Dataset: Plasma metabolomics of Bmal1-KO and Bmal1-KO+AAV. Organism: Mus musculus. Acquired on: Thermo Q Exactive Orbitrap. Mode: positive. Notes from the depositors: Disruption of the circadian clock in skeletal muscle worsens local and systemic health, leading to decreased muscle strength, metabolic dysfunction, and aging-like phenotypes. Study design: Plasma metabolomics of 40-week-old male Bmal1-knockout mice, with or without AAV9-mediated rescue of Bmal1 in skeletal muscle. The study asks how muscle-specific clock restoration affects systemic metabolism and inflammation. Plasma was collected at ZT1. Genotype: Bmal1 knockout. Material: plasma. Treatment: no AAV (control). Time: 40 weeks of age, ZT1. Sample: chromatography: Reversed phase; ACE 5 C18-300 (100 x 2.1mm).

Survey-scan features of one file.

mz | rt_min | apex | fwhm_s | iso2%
177.099 | 0.84 | 2.1e5 | 2 | -
184.057 | 0.84 | 1.5e5 | 3 | -
417.143 | 0.84 | 1.5e5 | 1 | -
395.161 | 0.84 | 1.3e5 | 1 | -
469.870 | 0.84 | 1.1e5 | 2 | -
455.893 | 0.84 | 9.3e4 | 1 | -
130.097 | 0.84 | 8.8e4 | 2 | -
513.852 | 0.84 | 8.7e4 | 2 | -
144.992 | 0.84 | 8.6e4 | 1 | -
398.740 | 0.84 | 8.5e4 | 1 | -
162.076 | 0.84 | 5.4e5 | 3 | -
189.073 | 0.84 | 5.0e5 | 3 | -
397.170 | 0.84 | 2.7e5 | 1 | -
238.967 | 0.84 | 1.8e5 | 2 | -
147.112 | 0.84 | 1.4e5 | 3 | -
133.097 | 0.84 | 1.2e5 | 2 | -
527.828 | 0.84 | 1.2e5 | 1 | -
70.065 | 0.84 | 1.2e5 | 2 | -
153.054 | 0.84 | 8.6e4 | 8 | -
315.163 | 0.85 | 2.7e5 | 1 | -
320.130 | 0.85 | 2.6e5 | 1 | -
141.065 | 0.85 | 1.3e5 | 2 | -
164.128 | 0.85 | 1.0e5 | 2 | -
254.940 | 0.85 | 8.6e4 | 2 | -
362.152 | 0.85 | 1.6e5 | 1 | -
130.086 | 0.85 | 1.4e5 | 3 | -
177.007 | 0.85 | 1.2e5 | 2 | -
75.045 | 0.85 | 5.6e5 | 3 | -
146.081 | 0.85 | 3.3e5 | 4 | -
90.092 | 0.85 | 2.2e5 | 1 | -
306.212 | 0.85 | 2.1e5 | 1 | -
378.110 | 0.85 | 2.0e5 | 2 | -
292.197 | 0.85 | 9.8e4 | 2 | -
88.076 | 0.85 | 8.7e4 | 3 | -
400.091 | 0.86 | 2.6e5 | 2 | -
365.104 | 0.86 | 2.5e5 | 4 | -
321.078 | 0.86 | 1.7e5 | 2 | -
134.027 | 0.86 | 1.2e5 | 2 | -
416.066 | 0.86 | 9.0e4 | 1 | -
93.055 | 0.86 | 8.7e5 | 3 | -
150.013 | 0.86 | 8.8e4 | 4 | -
188.175 | 0.86 | 6.2e5 | 2 | -
134.081 | 0.86 | 5.3e5 | 3 | -
195.073 | 0.86 | 2.9e5 | 2 | -
134.118 | 0.86 | 2.2e5 | 2 | -
271.002 | 0.86 | 2.1e5 | 3 | -
488.796 | 0.86 | 1.6e5 | 3 | -
157.083 | 0.86 | 1.5e5 | 4 | -
370.882 | 0.86 | 1.3e5 | 2 | -
361.033 | 0.86 | 1.1e5 | 1 | -
251.196 | 0.86 | 1.0e5 | 1 | -
106.050 | 0.86 | 8.9e4 | 6 | -
334.905 | 0.86 | 7.8e5 | 3 | -
254.965 | 0.86 | 5.3e5 | 2 | -
378.887 | 0.86 | 5.1e5 | 3 | -
356.905 | 0.86 | 2.9e5 | 3 | -
441.035 | 0.86 | 2.6e5 | 3 | -
394.861 | 0.86 | 2.4e5 | 3 | -
392.864 | 0.86 | 2.4e5 | 3 | -
476.975 | 0.86 | 2.4e5 | 2 | -
322.926 | 0.86 | 2.0e5 | 3 | -
399.012 | 0.86 | 1.9e5 | 1 | -
470.825 | 0.86 | 1.7e5 | 2 | -
190.025 | 0.86 | 1.6e5 | 1 | -
434.849 | 0.86 | 1.6e5 | 2 | -
494.803 | 0.86 | 1.3e5 | 3 | -
412.866 | 0.86 | 1.2e5 | 2 | -
450.822 | 0.86 | 1.2e5 | 2 | -
438.842 | 0.86 | 1.2e5 | 2 | -
486.798 | 0.86 | 1.1e5 | 1 | -
132.102 | 0.86 | 1.1e5 | 2 | -
332.094 | 0.86 | 1.0e5 | 2 | -
352.876 | 0.86 | 1.0e5 | 1 | -
350.879 | 0.86 | 9.9e4 | 2 | -
496.801 | 0.86 | 9.7e4 | 2 | -
137.132 | 0.86 | 9.5e4 | 2 | -
294.918 | 0.86 | 9.3e4 | 1 | -
171.149 | 0.86 | 9.2e4 | 5 | -
361.095 | 0.87 | 6.7e5 | 2 | -
376.890 | 0.87 | 4.8e5 | 3 | -
361.058 | 0.87 | 4.7e5 | 2 | -
278.944 | 0.87 | 4.7e5 | 3 | -
472.822 | 0.87 | 2.8e5 | 3 | -
131.057 | 0.87 | 2.0e5 | 2 | -
380.884 | 0.87 | 1.8e5 | 2 | -
452.819 | 0.87 | 1.6e5 | 3 | -
474.819 | 0.87 | 1.6e5 | 2 | -
414.863 | 0.87 | 1.5e5 | 3 | -
292.920 | 0.87 | 1.5e5 | 3 | -
234.962 | 0.87 | 1.5e5 | 2 | -
160.048 | 0.87 | 1.3e5 | 2 | -
328.028 | 0.87 | 1.3e5 | 2 | -
296.950 | 0.87 | 1.3e5 | 2 | -
490.793 | 0.87 | 1.3e5 | 2 | -
443.033 | 0.87 | 1.3e5 | 1 | -
217.055 | 0.87 | 9.0e4 | 1 | -
142.948 | 0.87 | 8.6e4 | 2 | -
336.902 | 0.87 | 5.9e5 | 2 | -
182.029 | 0.87 | 3.7e5 | 2 | -
143.031 | 0.87 | 3.2e5 | 3 | -
